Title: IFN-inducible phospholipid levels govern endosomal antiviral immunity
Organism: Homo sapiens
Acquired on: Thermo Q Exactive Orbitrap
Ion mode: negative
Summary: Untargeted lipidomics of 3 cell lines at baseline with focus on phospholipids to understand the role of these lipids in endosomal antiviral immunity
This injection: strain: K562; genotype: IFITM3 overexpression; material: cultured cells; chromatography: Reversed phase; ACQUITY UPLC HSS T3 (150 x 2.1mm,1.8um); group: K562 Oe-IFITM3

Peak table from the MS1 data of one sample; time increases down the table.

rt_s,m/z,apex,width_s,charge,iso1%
845,922.717,8.3e3,22,-,-
845,718.336,7.4e3,10,-,-
847,341.129,2.5e4,305,-,-
847,886.584,2.5e4,33,1,52
847,795.599,2.0e4,235,-,-
847,178.880,1.4e4,146,-,-
847,801.607,1.0e4,68,-,-
847,455.252,9.7e3,99,-,-
847,275.931,8.6e3,34,-,-
848,408.192,2.3e4,234,-,-
848,794.551,1.6e4,28,-,-
848,775.601,1.2e4,31,-,-
848,426.138,1.2e4,123,-,-
848,295.229,9.7e3,97,-,-
850,872.567,1.8e4,31,1,57
850,789.617,8.9e3,14,-,-
850,419.241,8.8e3,7,-,-
850,350.197,8.7e3,8,-,-
850,356.937,8.5e3,8,-,-
850,1479.988,8.2e3,38,-,-
850,527.293,7.3e3,18,-,-
851,595.545,2.0e4,7,-,-
851,395.268,1.9e4,249,-,-
851,795.555,1.3e4,28,-,-
851,212.939,1.2e4,59,-,-
851,395.132,1.2e4,190,-,-
851,267.198,8.8e3,93,-,-
851,997.680,7.8e3,21,-,-
851,270.976,6.6e3,7,-,-
852,529.149,8.7e3,29,-,-
852,524.336,7.9e3,28,-,-
852,954.624,7.8e3,17,-,-
854,847.587,1.8e4,35,-,-
854,792.581,1.3e4,60,-,-
854,213.016,1.3e4,298,-,-
854,556.226,9.8e3,51,-,-
854,437.110,7.7e3,13,-,-
854,901.599,7.6e3,26,-,-
855,824.620,3.0e4,237,-,-
855,685.613,2.5e4,8,-,-
855,212.006,2.2e4,271,-,-
855,668.623,1.7e4,8,-,-
855,237.951,1.3e4,195,-,-
855,355.113,1.2e4,103,-,-
855,912.600,9.7e3,22,-,-
855,311.136,8.3e3,6,-,-
855,187.134,8.2e3,25,-,-
855,758.411,7.9e3,15,-,-
857,894.658,2.4e4,224,-,-
857,495.444,2.0e4,6,-,-
857,768.559,1.7e4,28,-,-
857,709.566,1.4e4,35,-,-
857,492.167,1.4e4,160,-,-
857,679.406,1.2e4,69,-,-
857,779.567,1.2e4,36,-,-
857,797.404,8.9e3,10,-,-
857,675.396,7.8e3,11,-,-
857,772.457,7.7e3,18,-,-
858,419.322,3.2e4,314,-,-
858,843.655,2.5e4,199,-,-
858,891.683,2.1e4,98,-,-
858,879.669,1.6e4,223,-,-
858,238.949,1.2e4,208,-,-
858,848.590,9.3e3,29,-,-
858,438.940,7.5e3,14,-,-
858,703.418,7.4e3,10,-,-
859,820.600,2.1e4,39,-,-
859,519.178,1.2e4,162,-,-
859,920.607,8.7e3,41,-,-
859,252.948,8.5e3,18,-,-
859,289.904,6.4e3,14,-,-
861,822.574,2.2e4,31,-,-
861,993.697,1.0e4,58,-,-
861,717.575,8.8e3,18,-,-
861,155.874,8.5e3,18,-,-
861,161.885,8.0e3,14,-,-
861,491.322,7.5e3,14,-,-
862,298.248,9.8e3,61,-,-
862,797.514,9.1e3,68,-,-
862,557.180,8.4e3,33,-,-
862,287.996,7.4e3,30,-,-
863,937.707,2.1e4,220,-,-
863,214.190,6.9e3,7,-,-
865,298.944,2.5e4,76,-,-
865,900.598,1.4e4,56,-,-
865,1105.972,1.4e4,77,-,-
865,520.354,1.1e4,65,-,-
865,474.340,1.0e4,13,-,-
865,699.443,8.8e3,49,-,-
865,293.983,7.9e3,14,-,-
866,933.730,2.5e4,216,-,-
866,433.337,2.2e4,292,-,-
866,996.671,1.0e4,67,-,-
866,584.357,9.5e3,58,-,-
866,269.177,7.9e3,15,-,-
866,520.155,7.4e3,10,-,-
866,454.107,7.2e3,10,-,-
866,867.596,7.1e3,18,-,-
866,196.025,7.1e3,15,-,-
868,507.383,1.6e4,11,-,-
868,615.539,1.1e4,11,-,-
868,988.797,7.8e3,21,-,-
868,567.393,6.9e3,19,-,-
868,311.189,6.6e3,10,-,-
869,307.079,1.2e4,109,-,-
869,465.130,8.7e3,12,-,-
869,893.685,8.5e3,14,-,-
869,405.225,8.1e3,34,-,-
869,465.327,7.2e3,19,-,-
869,305.083,6.5e3,15,-,-
870,212.980,2.2e4,329,-,-
870,1205.966,1.8e4,53,-,-
870,723.582,1.7e4,7,-,-
870,979.682,1.5e4,222,1,90
870,1305.959,1.1e4,55,-,-
870,529.149,9.9e3,26,-,-
870,183.005,8.2e3,51,-,-
870,744.395,7.3e3,11,-,-
870,419.241,7.1e3,15,-,-
872,610.545,2.7e4,7,-,-
872,730.543,1.7e4,22,-,-
872,1001.811,1.4e4,223,-,-
872,709.533,1.1e4,73,-,-
872,350.196,6.5e3,13,-,-
872,703.418,6.1e3,8,-,-
873,895.661,1.7e4,240,-,-
873,478.152,1.4e4,121,-,-
873,219.978,9.7e3,49,-,-
873,856.611,9.5e3,20,-,-
873,160.072,9.4e3,125,-,-
873,197.021,8.0e3,12,-,-
873,211.171,7.2e3,21,-,-
875,737.597,1.8e4,5,-,-
875,756.468,7.8e3,30,-,-
875,994.698,7.6e3,15,-,-
876,844.657,1.8e4,192,-,-
876,244.966,8.3e3,20,-,-
876,1014.681,8.0e3,12,-,-
876,437.110,7.6e3,22,-,-
876,468.123,7.4e3,16,-,-
876,235.980,7.0e3,12,-,-
877,266.153,9.3e3,34,-,-
877,765.581,8.5e3,33,-,-
877,373.012,6.5e3,8,-,-
879,244.986,1.2e4,53,-,-
879,325.152,7.9e3,7,-,-
879,491.322,7.1e3,9,-,-
879,201.848,6.6e3,9,-,-
880,1465.974,1.1e4,188,-,-
880,375.987,8.7e3,9,-,-
880,339.328,8.3e3,22,-,-
880,189.862,6.6e3,15,-,-
881,215.052,1.9e4,256,-,-
881,268.070,1.7e4,187,-,-
881,422.208,1.0e4,50,-,-
881,155.071,6.8e3,15,-,-
881,615.542,6.5e3,11,-,-
883,170.945,7.5e3,12,-,-
883,374.882,6.7e3,11,-,-
884,316.922,9.3e3,27,-,-
884,180.989,7.9e3,12,-,-
884,360.955,7.2e3,19,-,-
885,759.621,2.3e4,233,-,-
885,892.686,1.5e4,84,1,46
885,203.930,8.9e3,20,-,-
885,454.107,8.3e3,18,-,-
885,250.146,7.5e3,11,-,-
885,441.000,6.7e3,9,-,-
886,737.598,1.6e4,8,-,-
886,371.126,1.2e4,62,-,-
886,279.165,1.0e4,92,-,-
886,448.139,8.2e3,21,-,-
886,171.027,7.2e3,10,-,-
886,495.306,6.8e3,10,-,-
888,874.711,1.2e4,146,-,-
888,537.325,1.1e4,76,-,-
888,305.084,7.8e3,5,-,-
888,954.624,7.8e3,36,-,-
888,867.596,6.9e3,8,-,-
889,393.286,1.9e4,260,-,-
889,483.330,9.2e3,55,-,-
889,418.216,8.1e3,20,-,-
889,440.154,7.7e3,28,-,-
889,455.253,7.5e3,8,-,-
889,196.025,7.5e3,25,-,-
890,922.717,9.3e3,14,-,-
890,997.678,8.4e3,11,-,-
890,280.984,8.1e3,15,-,-
890,429.959,7.9e3,27,-,-
890,556.226,7.0e3,16,-,-
890,469.268,6.5e3,10,-,-
891,438.940,7.9e3,11,-,-
891,197.155,7.6e3,6,-,-
893,461.162,2.7e4,115,-,-
893,248.081,9.3e3,18,-,-
893,778.566,7.9e3,10,-,-
893,417.184,6.4e3,11,-,-
894,762.478,9.8e3,10,-,-
894,214.190,7.5e3,18,-,-
895,311.189,7.5e3,26,-,-
